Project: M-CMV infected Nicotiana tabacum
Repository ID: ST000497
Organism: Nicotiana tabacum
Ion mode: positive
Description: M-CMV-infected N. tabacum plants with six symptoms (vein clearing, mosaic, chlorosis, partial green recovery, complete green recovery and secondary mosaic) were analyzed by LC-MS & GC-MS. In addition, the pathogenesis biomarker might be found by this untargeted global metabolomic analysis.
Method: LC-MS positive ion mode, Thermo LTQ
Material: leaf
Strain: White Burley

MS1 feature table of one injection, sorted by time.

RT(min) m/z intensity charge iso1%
4.98 427.4 9.9e3 - -
4.98 594.5 9.9e3 - -
4.99 332.3 2.0e4 - -
4.99 365.5 1.9e4 - -
4.99 857.9 1.5e4 1 53
4.99 444.3 1.3e4 - -
4.99 308.3 1.1e4 - -
4.99 463.1 1.1e4 - -
4.99 675.6 9.4e3 - -
4.99 300.4 2.3e4 - -
4.99 298.4 2.1e4 - -
4.99 299.4 1.7e4 - -
4.99 564.0 1.6e4 - -
4.99 569.5 1.4e4 1 48
4.99 803.5 1.3e4 - -
4.99 615.4 9.4e3 - -
5.00 235.2 2.8e4 - -
5.00 342.4 1.9e4 - -
5.00 999.7 1.7e4 - -
5.00 567.3 9.2e3 - -
5.00 986.9 9.1e3 - -
5.00 486.3 8.8e3 - -
5.01 992.8 5.0e4 1 34
5.01 994.8 4.0e4 - -
5.01 612.2 3.8e4 - -
5.01 812.6 2.3e4 - -
5.01 884.8 1.8e4 - -
5.01 382.4 1.5e4 - -
5.01 461.7 1.2e4 - -
5.01 651.5 9.9e3 - -
5.02 992.1 4.2e4 - -
5.02 322.2 3.0e4 - -
5.02 667.6 1.0e4 - -
5.02 720.6 8.9e3 - -
5.02 272.4 4.1e4 - -
5.02 266.2 2.3e4 - -
5.02 810.4 1.9e4 - -
5.02 816.7 1.4e4 - -
5.02 428.7 1.4e4 - -
5.02 265.3 1.3e4 - -
5.02 767.7 1.2e4 - -
5.02 955.9 1.2e4 - -
5.02 676.7 1.1e4 - -
5.02 401.5 1.1e4 - -
5.02 700.6 1.1e4 - -
5.03 244.2 3.2e4 - -
5.03 699.3 2.1e4 - -
5.03 249.2 1.8e4 - -
5.03 314.4 1.4e4 - -
5.04 338.2 5.0e4 - -
5.04 251.2 3.9e4 1 22
5.04 698.5 2.3e4 1 48
5.04 610.2 1.5e4 - -
5.04 429.3 1.4e4 - -
5.04 718.3 1.1e4 - -
5.04 910.1 8.8e3 - -
5.05 317.3 4.7e4 - -
5.05 334.3 2.2e4 - -
5.05 693.5 1.4e4 - -
5.05 423.4 1.4e4 - -
5.05 384.3 1.2e4 - -
5.05 505.4 1.2e4 - -
5.05 813.6 1.2e4 - -
5.05 702.9 9.0e3 - -
5.05 815.6 2.7e4 - -
5.05 360.2 2.4e4 - -
5.05 792.8 2.3e4 - -
5.05 310.4 1.9e4 - -
5.05 814.7 1.7e4 - -
5.05 810.0 1.6e4 - -
5.05 615.6 1.3e4 - -
5.05 711.4 1.1e4 - -
5.05 412.2 1.1e4 - -
5.05 501.2 1.1e4 - -
5.05 670.8 1.0e4 - -
5.06 794.9 1.1e4 - -
5.07 638.3 4.7e4 - -
5.07 643.4 3.7e4 1 39
5.07 226.3 9.9e3 - -
5.07 630.8 9.4e3 - -
5.07 788.6 9.0e3 - -
5.07 257.2 4.1e4 - -
5.07 480.6 2.6e4 1 40
5.07 598.3 2.4e4 - -
5.07 355.4 2.0e4 - -
5.07 297.3 1.8e4 - -
5.07 583.5 1.8e4 - -
5.07 402.5 1.5e4 - -
5.07 274.5 1.5e4 - -
5.07 390.5 1.2e4 - -
5.07 836.7 1.2e4 - -
5.07 824.8 1.2e4 - -
5.07 707.8 1.1e4 - -
5.07 927.1 1.1e4 - -
5.07 282.2 1.0e4 - -
5.07 539.5 9.7e3 - -
5.07 819.0 9.5e3 - -
5.07 861.9 9.3e3 - -
5.08 603.5 1.6e4 - -
5.08 604.5 1.4e4 - -
5.08 422.4 1.4e4 - -
5.08 911.8 1.4e4 - -
5.08 881.2 1.3e4 - -
5.08 571.6 1.3e4 - -
5.08 243.2 1.0e4 - -
5.08 749.1 8.9e3 - -
5.09 687.5 2.6e4 - -
5.09 655.4 2.1e4 - -
5.09 250.2 1.4e4 - -
5.09 510.6 1.4e4 - -
5.09 366.4 1.0e4 - -
5.09 929.2 9.1e3 - -
5.10 567.5 2.1e4 1 43
5.10 609.6 2.0e4 - -
5.10 469.3 1.8e4 - -
5.10 866.1 1.2e4 - -
5.10 425.3 9.2e3 - -
5.10 359.3 4.7e4 - -
5.10 381.4 3.9e4 1 31
5.10 320.2 2.0e4 - -
5.10 710.2 2.0e4 - -
5.10 380.5 1.3e4 - -
5.10 503.4 1.2e4 - -
5.11 715.6 5.2e4 1 47
5.11 509.5 5.1e4 - -
5.11 504.2 2.7e4 - -
5.11 688.7 1.2e4 - -
5.11 797.8 1.2e4 - -
5.12 650.8 3.0e4 - -
5.12 254.3 2.4e4 - -
5.12 709.6 1.9e4 - -
5.12 734.2 1.7e4 1 54
5.12 739.5 1.3e4 - -
5.12 259.3 1.2e4 - -
5.12 403.4 1.2e4 - -
5.12 718.4 1.0e4 - -
5.13 436.4 5.4e4 - -
5.13 506.3 5.1e4 - -
5.13 511.4 4.9e4 1 30
5.13 945.8 4.5e4 1 32
5.13 750.7 3.8e4 - -
5.13 441.6 3.1e4 - -
5.13 440.6 2.9e4 - -
5.13 882.2 2.2e4 - -
5.13 453.4 2.1e4 - -
5.13 941.5 1.8e4 - -
5.13 593.6 1.7e4 - -
5.13 388.4 1.4e4 - -
5.13 727.0 1.4e4 - -
5.13 570.7 1.3e4 - -
5.13 588.2 1.3e4 - -
5.13 706.6 1.3e4 - -
5.13 713.5 1.2e4 - -
5.13 867.3 1.2e4 - -
5.13 637.6 1.2e4 - -
5.13 723.6 1.2e4 - -
5.13 844.6 1.2e4 - -
5.13 783.4 1.1e4 - -
5.13 886.8 1.1e4 - -
5.13 536.3 1.1e4 - -
5.13 611.5 1.1e4 - -
5.13 527.6 1.1e4 - -
5.13 488.5 1.0e4 - -
5.13 757.2 5.0e4 1 22
5.13 415.3 4.5e4 1 32
5.13 846.4 4.2e4 - -
5.13 317.3 4.1e4 - -
5.13 845.6 3.4e4 - -
5.13 751.8 3.1e4 - -
5.13 753.0 2.9e4 - -
5.13 253.3 2.8e4 - -
5.13 502.4 2.3e4 - -
5.13 446.3 2.3e4 - -
5.13 460.4 2.2e4 - -
5.13 272.3 2.2e4 - -
5.13 577.2 2.1e4 1 45
5.13 715.2 2.0e4 - -
5.13 850.2 1.8e4 - -
5.13 782.8 1.8e4 - -
5.13 724.8 1.4e4 - -
5.13 685.6 1.4e4 - -
5.13 372.4 1.3e4 - -
5.13 447.3 1.3e4 - -
5.13 711.2 1.1e4 - -
5.13 430.5 1.1e4 - -
5.13 247.4 1.1e4 - -
5.13 386.3 1.1e4 - -
5.14 799.7 5.3e4 1 34
5.14 673.5 4.2e4 1 39
5.14 794.3 3.8e4 1 39
5.14 759.2 2.8e4 - -
5.14 489.5 2.5e4 - -
5.14 668.3 2.0e4 - -
5.14 231.2 1.9e4 - -
5.14 414.4 1.6e4 - -
5.14 421.4 1.3e4 - -
5.14 246.2 1.2e4 - -
5.14 484.3 1.2e4 - -
5.14 763.3 1.1e4 - -
5.14 977.2 1.0e4 - -
